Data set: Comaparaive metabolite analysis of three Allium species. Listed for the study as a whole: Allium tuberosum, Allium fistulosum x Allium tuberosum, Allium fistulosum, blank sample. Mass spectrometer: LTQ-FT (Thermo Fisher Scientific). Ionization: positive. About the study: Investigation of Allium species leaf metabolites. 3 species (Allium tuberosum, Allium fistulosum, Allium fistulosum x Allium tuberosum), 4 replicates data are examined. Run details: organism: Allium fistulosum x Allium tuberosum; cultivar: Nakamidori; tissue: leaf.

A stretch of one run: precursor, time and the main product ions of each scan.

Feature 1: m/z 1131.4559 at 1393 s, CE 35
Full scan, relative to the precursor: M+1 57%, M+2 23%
968.976 <100>
492.225 <59>
1099.456 <58>
645.071 <41>
807.110 <33>
789.403 <31>
861.558 <28>
792.616 <22>
613.124 <21>
909.837 <17>
915.029 <17>
460.328 <16>
652.124 <15>
846.170 <15>
369.011 <14>
1113.305 <14>
779.020 <13>
775.244 <13>
448.431 <12>
604.027 <11>
441.912 <11>
432.279 <10>
1067.518 <10>
958.516 <10>
731.113 <10>
416.404 <9>
1081.079 <9>
595.374 <8>

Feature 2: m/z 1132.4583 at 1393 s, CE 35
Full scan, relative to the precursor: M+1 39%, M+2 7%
645.073 <100>
492.194 <52>
969.050 <51>
646.096 <43>
807.019 <41>
1100.128 <33>
970.289 <31>
808.072 <27>
493.253 <22>
613.203 <22>
775.261 <20>
952.028 <18>
937.208 <16>
938.103 <14>
1099.006 <14>
790.320 <13>
758.263 <11>
1082.389 <10>
432.402 <8>
480.140 <8>
614.425 <7>
789.204 <7>
1114.511 <7>
448.164 <7>
950.703 <6>
369.133 <6>
416.091 <6>
460.145 <6>

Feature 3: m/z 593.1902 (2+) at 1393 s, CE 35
512.012 <100>
861.079 <26>
431.008 <20>
699.048 <20>
349.923 <17>
502.992 <13>
344.242 <7>
523.639 <7>
430.392 <6>
512.912 <6>
667.169 <5>
495.975 <5>

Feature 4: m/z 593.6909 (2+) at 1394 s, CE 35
512.128 <100>
431.088 <20>
861.132 <16>
503.147 <12>
699.148 <10>
350.031 <8>
667.110 <5>
862.264 <4>

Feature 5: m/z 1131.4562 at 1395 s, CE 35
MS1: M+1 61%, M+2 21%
645.133 <100>
492.197 <97>
968.871 <42>
789.346 <32>
775.356 <28>
448.235 <27>
1099.385 <24>
613.478 <23>
936.777 <20>
969.554 <19>
1015.042 <15>
604.024 <15>
937.484 <14>
1081.039 <14>
761.316 <13>
627.409 <13>
460.208 <13>
792.954 <12>
806.475 <12>
490.070 <11>
770.892 <10>
958.324 <9>
1106.355 <9>
480.156 <9>
780.786 <8>
940.884 <8>
1113.377 <8>
371.410 <7>

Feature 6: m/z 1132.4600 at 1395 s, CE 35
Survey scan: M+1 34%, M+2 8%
645.144 <100>
646.211 <93>
1100.275 <87>
492.179 <70>
969.151 <61>
807.012 <53>
808.184 <49>
938.175 <43>
493.231 <37>
613.083 <36>
970.171 <31>
614.234 <21>
460.032 <21>
937.370 <20>
952.426 <18>
1114.291 <17>
431.940 <14>
1099.206 <12>
369.250 <10>
1086.672 <10>
951.534 <10>
619.352 <8>
1082.237 <8>
776.255 <7>
817.430 <7>
1085.582 <7>
579.552 <6>
448.359 <6>

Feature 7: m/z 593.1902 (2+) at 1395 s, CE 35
511.994 <100>
861.103 <37>
699.031 <26>
350.155 <20>
431.093 <19>
503.140 <11>
430.460 <10>
667.188 <7>
859.978 <6>
496.118 <6>
523.625 <6>
513.082 <6>
577.140 <4>
344.263 <4>

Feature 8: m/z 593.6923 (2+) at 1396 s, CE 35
512.193 <100>
431.112 <20>
861.168 <19>
350.212 <17>
699.062 <14>
503.136 <13>
862.297 <5>
496.203 <5>
860.396 <4>

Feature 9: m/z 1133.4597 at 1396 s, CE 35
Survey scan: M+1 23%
1101.267 <100>
939.321 <33>
1100.354 <30>
647.026 <20>
1052.574 <18>
1080.006 <17>
1103.754 <17>
1114.133 <17>
911.128 <16>
433.392 <16>
338.118 <13>
530.105 <13>
809.831 <12>
863.343 <12>
641.207 <12>
664.945 <11>
790.335 <11>
923.318 <10>
432.506 <10>
754.462 <10>
461.964 <10>
683.036 <9>
1001.738 <9>
763.142 <8>
663.877 <8>
1117.536 <8>
971.202 <8>
988.073 <7>

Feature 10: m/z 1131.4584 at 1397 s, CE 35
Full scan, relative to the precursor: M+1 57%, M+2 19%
645.136 <100>
492.183 <77>
1099.240 <74>
969.341 <65>
613.261 <46>
1085.501 <35>
807.145 <28>
1113.407 <26>
1107.567 <26>
937.091 <24>
1060.383 <22>
432.217 <22>
1057.237 <21>
775.453 <17>
789.468 <17>
371.105 <16>
951.542 <16>
806.195 <16>
968.634 <15>
1095.004 <14>
1074.200 <13>
778.864 <13>
1019.213 <13>
909.279 <12>
1090.494 <12>
416.067 <10>
522.165 <9>
369.226 <9>

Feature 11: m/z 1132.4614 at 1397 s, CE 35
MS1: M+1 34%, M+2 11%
645.155 <100>
492.174 <60>
807.023 <49>
646.228 <45>
1100.264 <42>
493.212 <32>
969.170 <29>
613.084 <24>
369.228 <18>
970.269 <16>
937.298 <15>
1099.258 <14>
790.215 <13>
1113.983 <12>
951.234 <12>
416.172 <11>
775.280 <11>
808.059 <10>
1101.770 <10>
1096.424 <9>
938.339 <9>
432.294 <8>
1075.049 <8>
459.956 <8>
789.153 <7>
327.203 <6>
1043.403 <5>
627.374 <5>

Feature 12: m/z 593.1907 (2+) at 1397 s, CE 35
512.011 <100>
861.177 <45>
699.224 <24>
350.195 <17>
431.125 <17>
503.044 <12>
430.467 <11>
860.303 <10>
698.500 <9>
512.879 <8>
667.230 <8>
577.217 <7>
349.532 <7>
496.118 <6>
523.606 <6>
576.496 <5>
334.071 <4>

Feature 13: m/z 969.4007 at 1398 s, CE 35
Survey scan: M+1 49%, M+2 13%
645.289 <100>
807.137 <92>
937.244 <38>
644.392 <32>
492.111 <25>
806.173 <24>
685.411 <23>
613.329 <19>
523.295 <17>
522.232 <17>
936.275 <15>
950.865 <14>
775.260 <13>
684.125 <12>
757.370 <11>
919.226 <11>
789.226 <9>
643.389 <8>
686.396 <6>
642.761 <6>
933.355 <6>
951.510 <5>
654.298 <5>
814.260 <4>

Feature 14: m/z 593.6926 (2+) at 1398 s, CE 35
512.127 <100>
861.048 <38>
431.228 <23>
350.238 <23>
699.102 <22>
862.189 <12>
503.054 <11>
523.736 <9>
700.110 <6>
430.627 <6>
667.166 <5>
334.173 <5>
496.230 <5>
513.533 <4>

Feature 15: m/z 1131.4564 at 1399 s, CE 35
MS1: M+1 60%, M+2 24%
644.974 <100>
492.307 <78>
975.466 <74>
1099.236 <65>
432.081 <58>
969.456 <46>
568.314 <43>
751.348 <38>
906.482 <37>
1010.612 <36>
919.359 <32>
1045.473 <27>
789.265 <27>
613.306 <26>
612.209 <25>
481.200 <25>
778.450 <24>
933.463 <21>
490.018 <20>
950.852 <20>
757.260 <19>
596.240 <19>
745.406 <18>
684.595 <17>
474.581 <17>
1070.815 <16>
624.223 <14>
1085.467 <14>

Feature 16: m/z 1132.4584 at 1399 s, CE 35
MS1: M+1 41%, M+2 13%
1100.017 <100>
1097.402 <56>
645.271 <48>
432.259 <45>
970.108 <41>
808.073 <35>
339.359 <33>
789.404 <28>
887.523 <27>
938.253 <24>
1021.590 <23>
964.384 <20>
493.270 <19>
952.260 <18>
958.942 <18>
491.967 <17>
369.236 <16>
692.151 <16>
937.200 <16>
397.137 <15>
460.956 <15>
637.169 <14>
1058.626 <14>
807.230 <14>
763.490 <14>
774.457 <13>
454.518 <13>
776.202 <12>

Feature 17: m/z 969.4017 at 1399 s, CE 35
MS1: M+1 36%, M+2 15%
807.225 <100>
645.099 <85>
685.291 <28>
613.144 <26>
806.079 <25>
937.305 <24>
523.344 <21>
492.265 <20>
951.411 <19>
950.808 <17>
789.407 <17>
936.311 <17>
775.067 <16>
644.150 <13>
686.349 <12>
919.250 <11>
774.197 <11>
757.344 <9>
915.330 <8>
524.392 <8>
684.462 <8>
883.417 <8>
814.027 <7>
924.743 <7>
935.527 <7>
522.062 <7>
773.328 <6>
788.715 <6>

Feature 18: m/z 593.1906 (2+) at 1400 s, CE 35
430.722 <100>
861.159 <76>
512.157 <65>
511.518 <58>
699.056 <46>
860.223 <30>
502.805 <29>
349.386 <23>
350.180 <21>
575.158 <20>
698.316 <18>
548.348 <18>
859.284 <17>
577.138 <14>
334.054 <14>
422.031 <14>
344.112 <13>
414.955 <11>
495.938 <10>
381.264 <10>
667.167 <10>
531.470 <9>
576.378 <9>
574.357 <9>
523.599 <8>
513.211 <8>
547.380 <8>
568.114 <8>

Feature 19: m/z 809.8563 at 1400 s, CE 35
736.392 <100>
679.891 <57>
787.872 <18>
665.897 <17>
782.077 <16>
793.257 <14>
722.450 <10>
798.669 <10>
791.953 <9>
794.277 <9>
757.753 <9>
760.603 <8>
279.201 <6>
733.638 <5>
727.481 <5>
774.956 <4>

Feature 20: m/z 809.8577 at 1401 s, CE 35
736.411 <100>
679.775 <55>
787.968 <20>
665.793 <14>
722.341 <11>
798.682 <11>
781.683 <9>
793.241 <8>
785.666 <5>

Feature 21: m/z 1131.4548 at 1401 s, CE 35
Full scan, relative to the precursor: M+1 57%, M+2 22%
1037.896 <100>
1086.810 <93>
492.295 <63>
1081.545 <56>
1017.770 <54>
1099.317 <44>
731.151 <35>
1115.566 <31>
686.738 <26>
919.301 <21>
1008.216 <19>
613.301 <19>
645.025 <19>
815.765 <18>
775.263 <16>
723.042 <14>
627.661 <13>
451.125 <13>
822.018 <12>
969.412 <12>
399.137 <11>
793.389 <11>
530.395 <10>
416.463 <10>
1025.695 <9>
936.623 <8>
975.928 <7>
1112.962 <7>

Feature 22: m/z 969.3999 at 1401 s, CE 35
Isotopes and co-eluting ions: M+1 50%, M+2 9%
807.160 <100>
951.059 <69>
645.109 <57>
937.209 <42>
806.179 <36>
789.064 <22>
775.292 <21>
460.257 <18>
684.461 <16>
685.392 <15>
919.364 <14>
936.120 <14>
523.253 <13>
930.710 <13>
686.367 <12>
814.101 <11>
779.589 <10>
524.192 <10>
613.190 <9>
644.355 <9>
757.342 <8>
952.956 <8>
863.785 <7>
492.185 <7>
848.197 <7>
522.475 <7>
327.253 <7>
843.750 <6>

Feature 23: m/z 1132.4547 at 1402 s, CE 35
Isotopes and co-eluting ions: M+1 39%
1114.335 <100>
493.341 <68>
1077.654 <54>
758.342 <47>
620.295 <46>
1054.390 <45>
1088.285 <44>
1100.399 <43>
901.465 <40>
805.617 <39>
740.210 <39>
970.249 <37>
461.229 <35>
743.161 <34>
959.934 <33>
1115.378 <31>
776.708 <30>
370.353 <29>
394.192 <29>
1087.204 <27>
1086.544 <26>
969.390 <24>
1034.523 <21>
621.224 <21>
951.535 <20>
770.495 <20>
612.530 <19>
441.323 <19>

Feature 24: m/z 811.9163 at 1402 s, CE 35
736.830 <100>
680.440 <59>
737.571 <33>
723.119 <15>
788.389 <14>
666.257 <12>
793.815 <10>
789.019 <10>
799.568 <9>
728.146 <6>
802.576 <6>
681.495 <5>
667.079 <5>

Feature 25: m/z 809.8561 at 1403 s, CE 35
736.293 <100>
679.868 <45>
665.891 <21>
787.920 <19>
722.403 <15>
798.740 <14>
793.046 <13>
774.769 <9>
757.806 <8>
764.797 <7>
727.964 <7>
279.206 <7>
781.829 <7>
727.331 <5>
785.818 <5>
793.964 <4>

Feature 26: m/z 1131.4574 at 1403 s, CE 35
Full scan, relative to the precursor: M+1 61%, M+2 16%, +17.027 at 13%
1081.371 <100>
1099.258 <99>
919.266 <89>
654.282 <67>
523.418 <47>
674.661 <38>
684.188 <36>
644.999 <34>
969.385 <33>
1008.251 <32>
959.388 <32>
1113.320 <31>
584.700 <31>
668.642 <29>
393.386 <28>
1069.343 <22>
521.152 <21>
1095.137 <20>
537.409 <19>
758.012 <18>
670.515 <17>
1087.327 <16>
936.917 <16>
748.578 <16>
721.323 <16>
805.279 <15>
437.139 <15>
771.435 <14>

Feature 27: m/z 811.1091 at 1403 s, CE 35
736.397 <100>
737.120 <74>
679.856 <50>
680.544 <32>
788.598 <19>
666.009 <18>
722.679 <17>
798.708 <13>
793.634 <11>
781.998 <10>
792.912 <8>
787.826 <8>
279.162 <6>
775.323 <5>
801.682 <5>
308.169 <4>
727.452 <4>
728.276 <4>

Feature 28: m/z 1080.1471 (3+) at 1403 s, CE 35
1480.833 <100>
1479.954 <60>
1471.513 <29>
1046.823 <25>
1024.033 <24>
1064.800 <21>
1013.833 <21>
987.132 <19>
1423.828 <18>
1466.004 <15>
1041.125 <14>
1019.485 <14>
1056.544 <12>
1059.148 <12>
1030.928 <11>
1395.562 <11>
1036.300 <9>
1025.799 <9>
981.158 <9>
1467.031 <9>
1554.473 <8>
1055.928 <8>
943.547 <7>
1012.342 <7>
1047.610 <7>
1313.609 <6>
1037.335 <6>
1555.642 <6>

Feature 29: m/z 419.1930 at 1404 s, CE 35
378.151 <100>
400.974 <93>
358.960 <41>
257.136 <39>
402.702 <30>
409.700 <28>
400.154 <27>
377.099 <26>
383.234 <25>
334.669 <24>
404.048 <23>
387.002 <21>
410.782 <20>
255.239 <18>
331.035 <18>
317.019 <17>
382.305 <16>
408.283 <14>
259.006 <12>
215.151 <11>
299.222 <11>
319.001 <10>
315.115 <7>
363.223 <7>
347.683 <6>
270.730 <6>
375.312 <6>
396.281 <6>

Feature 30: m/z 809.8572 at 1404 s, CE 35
736.263 <100>
679.761 <45>
787.915 <18>
665.770 <18>
722.311 <17>
792.787 <7>
798.534 <7>
794.344 <7>
727.390 <5>
671.237 <4>
781.889 <4>

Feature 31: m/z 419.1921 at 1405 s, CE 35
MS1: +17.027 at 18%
378.196 <100>
401.165 <65>
396.085 <64>
409.920 <40>
394.453 <24>
359.293 <22>
375.095 <20>
404.169 <16>
403.233 <16>
257.177 <12>
360.964 <12>
317.158 <12>
407.297 <12>
299.030 <11>
408.010 <11>
296.022 <10>
364.293 <9>
390.948 <9>
250.195 <7>
347.166 <6>
227.067 <6>
300.969 <6>
357.409 <6>
355.164 <6>
219.981 <6>
281.106 <6>
387.436 <5>
372.228 <5>

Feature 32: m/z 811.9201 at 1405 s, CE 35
737.002 <100>
680.330 <37>
681.070 <13>
722.995 <12>
788.363 <11>
793.687 <9>
789.028 <9>
738.009 <8>
666.290 <7>
802.118 <7>

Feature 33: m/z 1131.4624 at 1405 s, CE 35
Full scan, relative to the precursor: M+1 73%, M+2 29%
613.042 <100>
966.574 <91>
969.327 <86>
1075.772 <61>
903.609 <49>
879.972 <41>
1113.494 <41>
327.223 <40>
827.372 <40>
907.559 <39>
1083.065 <37>
1112.420 <37>
1114.438 <36>
746.310 <35>
919.371 <35>
617.396 <34>
901.237 <34>
806.767 <32>
1099.483 <31>
964.549 <31>
1070.517 <31>
807.615 <29>
594.394 <26>
910.059 <25>
983.955 <25>
1087.640 <24>
1021.608 <23>
645.009 <23>

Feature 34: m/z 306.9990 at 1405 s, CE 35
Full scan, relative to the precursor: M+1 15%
266.038 <100>
263.058 <78>
289.150 <68>
278.942 <60>
288.228 <50>
260.964 <31>
280.020 <29>
244.060 <28>
265.333 <25>
298.763 <23>
297.220 <21>
246.917 <19>
292.130 <19>
271.138 <14>
243.005 <13>
263.947 <10>
272.911 <9>
275.314 <9>
201.966 <8>
262.193 <7>
290.823 <7>
207.186 <7>
159.030 <7>
203.028 <6>
187.097 <6>
245.118 <6>
217.773 <6>
235.015 <5>

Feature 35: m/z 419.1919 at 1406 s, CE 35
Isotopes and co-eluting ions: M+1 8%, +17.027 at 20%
401.170 <100>
396.273 <64>
377.161 <58>
378.228 <55>
373.020 <52>
400.284 <50>
397.897 <47>
374.911 <42>
406.897 <38>
359.233 <36>
275.064 <33>
257.226 <26>
289.264 <26>
370.949 <21>
332.869 <19>
328.957 <19>
191.218 <19>
366.178 <19>
338.115 <18>
317.354 <17>
269.311 <17>
255.170 <15>
212.984 <15>
403.989 <15>
314.690 <15>
187.237 <15>
404.921 <14>
392.119 <13>

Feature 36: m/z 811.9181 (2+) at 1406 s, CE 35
736.788 <100>
680.464 <64>
737.512 <49>
788.574 <29>
1165.552 <20>
722.852 <14>
666.199 <10>
794.011 <10>
1164.573 <8>
1066.418 <8>
1166.553 <8>
802.152 <7>
681.503 <7>
988.327 <7>
1222.632 <7>
1043.314 <7>
728.141 <7>
667.006 <6>
723.660 <6>
793.233 <5>
1065.427 <5>
995.463 <5>
1223.662 <4>

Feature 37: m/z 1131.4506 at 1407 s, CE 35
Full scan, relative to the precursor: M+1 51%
1099.052 <100>
937.224 <83>
962.776 <69>
1060.930 <67>
1081.123 <66>
1079.623 <57>
775.121 <50>
964.812 <41>
757.240 <38>
613.163 <35>
955.298 <33>
969.444 <30>
958.656 <26>
1115.744 <25>
901.439 <24>
976.219 <23>
934.993 <23>
968.494 <21>
1115.040 <21>
778.049 <20>
922.986 <20>
753.343 <20>
956.122 <19>
486.974 <17>
1113.342 <17>
942.324 <16>
581.195 <15>
476.277 <15>

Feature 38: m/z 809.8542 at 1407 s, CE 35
736.335 <100>
679.815 <57>
665.842 <19>
722.403 <18>
787.870 <17>
793.209 <9>

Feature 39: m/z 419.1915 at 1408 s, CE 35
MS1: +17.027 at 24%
403.867 <100>
401.121 <89>
389.145 <58>
257.030 <54>
402.884 <44>
359.020 <37>
398.838 <30>
317.014 <29>
378.255 <28>
299.221 <27>
375.097 <24>
410.696 <23>
353.936 <23>
396.246 <22>
329.019 <19>
307.187 <15>
286.202 <15>
291.105 <15>
408.894 <14>
356.682 <13>
373.128 <12>
254.991 <11>
377.087 <11>
215.121 <11>
355.021 <10>
252.987 <10>
243.224 <10>
347.144 <10>

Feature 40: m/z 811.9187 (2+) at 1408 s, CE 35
736.818 <100>
680.258 <56>
737.519 <45>
681.096 <20>
1165.527 <19>
788.342 <18>
666.366 <16>
723.067 <16>
802.369 <10>
793.621 <10>
1166.632 <10>
789.004 <9>
1222.564 <8>
1164.498 <8>
1066.583 <7>
988.090 <7>
728.588 <5>
995.545 <4>
794.519 <4>

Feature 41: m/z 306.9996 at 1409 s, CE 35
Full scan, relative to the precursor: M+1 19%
262.961 <100>
266.101 <86>
145.072 <75>
184.114 <66>
279.093 <65>
289.230 <59>
157.119 <45>
260.151 <31>
292.153 <29>
246.977 <29>
264.216 <28>
279.748 <24>
265.090 <23>
259.214 <23>
277.265 <22>
261.026 <21>
204.943 <20>
197.089 <19>
270.747 <19>
142.132 <19>
290.988 <17>
172.121 <16>
228.991 <16>
195.081 <15>
248.734 <13>
207.195 <13>
296.879 <13>
173.108 <12>

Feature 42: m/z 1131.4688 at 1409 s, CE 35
937.380 <100>
1099.347 <75>
613.302 <51>
976.190 <45>
969.183 <43>
959.416 <43>
645.354 <42>
950.581 <42>
756.978 <42>
807.058 <41>
822.517 <35>
775.178 <32>
1023.413 <25>
951.415 <24>
1093.220 <23>
879.049 <20>
901.063 <20>
449.313 <19>
958.601 <18>
855.299 <18>
789.369 <17>
963.394 <16>
1061.059 <16>
1113.218 <15>
790.875 <14>
864.188 <14>
939.401 <14>
622.342 <14>

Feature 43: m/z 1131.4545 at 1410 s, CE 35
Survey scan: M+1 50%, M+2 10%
937.265 <100>
1099.377 <64>
1113.454 <40>
807.350 <37>
613.221 <37>
644.982 <35>
757.290 <33>
775.351 <29>
1084.125 <26>
969.206 <26>
964.945 <26>
1115.987 <25>
1013.200 <23>
1039.068 <22>
846.237 <20>
652.009 <19>
1008.251 <19>
674.634 <17>
1038.083 <16>
789.288 <15>
596.216 <15>
814.033 <12>
806.624 <11>
684.426 <11>
856.223 <11>
739.351 <10>
901.377 <10>
1093.497 <10>

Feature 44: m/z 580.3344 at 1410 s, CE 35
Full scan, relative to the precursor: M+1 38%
332.282 <100>
536.351 <53>
314.314 <20>
367.252 <5>
374.297 <5>
550.291 <4>
518.400 <4>

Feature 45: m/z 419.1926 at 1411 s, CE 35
378.041 <100>
410.033 <52>
407.736 <49>
395.998 <42>
401.301 <40>
288.168 <35>
403.217 <27>
382.121 <18>
396.727 <18>
337.718 <18>
373.007 <16>
373.878 <15>
391.966 <14>
278.720 <12>
410.869 <11>
361.966 <11>
406.925 <10>
252.781 <9>
387.229 <9>
382.935 <8>
326.252 <7>
255.015 <7>
241.112 <7>
212.174 <7>
375.135 <7>
388.860 <7>
285.103 <6>
406.312 <6>

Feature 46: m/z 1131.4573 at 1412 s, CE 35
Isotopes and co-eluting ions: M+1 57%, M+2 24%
1099.294 <100>
937.279 <86>
775.215 <69>
969.175 <62>
976.362 <60>
807.268 <43>
814.216 <37>
644.997 <36>
613.200 <34>
883.193 <30>
1081.427 <29>
757.213 <28>
972.161 <24>
846.173 <20>
1008.009 <19>
967.779 <18>
492.462 <18>
652.362 <15>
1112.974 <14>
604.470 <14>
919.517 <13>
949.829 <13>
442.280 <11>
1063.357 <11>
729.417 <11>
739.169 <11>
958.428 <11>
970.742 <10>

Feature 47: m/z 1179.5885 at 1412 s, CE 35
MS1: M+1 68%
1017.516 <100>
1138.637 <61>
1160.560 <38>
938.326 <35>
1162.132 <35>
848.541 <25>
1001.290 <24>
1122.442 <23>
998.330 <22>
1089.729 <17>
1018.273 <13>
1135.313 <12>
1147.155 <12>
841.156 <9>
748.197 <8>
1150.363 <7>
994.246 <7>
666.586 <5>
855.284 <4>

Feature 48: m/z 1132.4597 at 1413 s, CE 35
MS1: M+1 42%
1088.618 <100>
1094.139 <75>
1099.546 <45>
1078.483 <30>
1083.010 <28>
970.162 <27>
969.227 <25>
1107.482 <25>
1079.320 <25>
1100.354 <20>
1084.705 <20>
1103.395 <20>
1109.072 <19>
807.254 <19>
938.292 <18>
1106.831 <17>
815.321 <16>
937.508 <16>
1050.744 <16>
1117.300 <15>
1089.429 <15>
613.183 <14>
1055.398 <14>
1064.507 <13>
1063.786 <13>
645.401 <12>
1075.314 <12>
1039.838 <12>

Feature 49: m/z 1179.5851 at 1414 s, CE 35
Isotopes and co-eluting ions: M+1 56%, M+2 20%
836.419 <100>
1117.426 <98>
1024.080 <78>
984.264 <75>
1009.465 <75>
1017.309 <71>
1016.641 <68>
1127.162 <67>
769.328 <66>
919.529 <65>
897.677 <63>
902.284 <46>
662.274 <31>
1071.619 <23>
632.580 <21>
993.664 <15>

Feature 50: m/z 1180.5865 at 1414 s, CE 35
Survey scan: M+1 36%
1158.140 <100>
1162.614 <97>
1018.458 <76>
919.321 <64>
1034.831 <53>
1089.492 <51>
1152.785 <49>
992.598 <49>
569.892 <43>
676.425 <39>
885.971 <30>
1037.662 <22>
867.865 <17>
945.630 <17>
481.079 <16>
810.713 <16>
416.319 <15>
1047.102 <15>
790.338 <14>
1028.034 <12>
1047.800 <12>
720.691 <10>
855.407 <8>
912.312 <8>
923.056 <8>
1148.571 <8>
1050.899 <6>

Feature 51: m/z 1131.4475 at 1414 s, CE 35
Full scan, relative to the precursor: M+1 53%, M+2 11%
937.119 <100>
613.276 <75>
645.365 <67>
814.379 <66>
1099.146 <61>
775.329 <59>
969.328 <50>
757.170 <31>
976.467 <31>
1008.248 <23>
846.257 <20>
807.218 <19>
951.391 <16>
974.024 <15>
1106.429 <14>
1056.253 <14>
1049.260 <13>
778.019 <13>
879.836 <12>
595.152 <12>
652.199 <12>
1087.161 <11>
460.306 <10>
1043.498 <10>
490.408 <9>
684.254 <9>
949.224 <9>
655.643 <9>
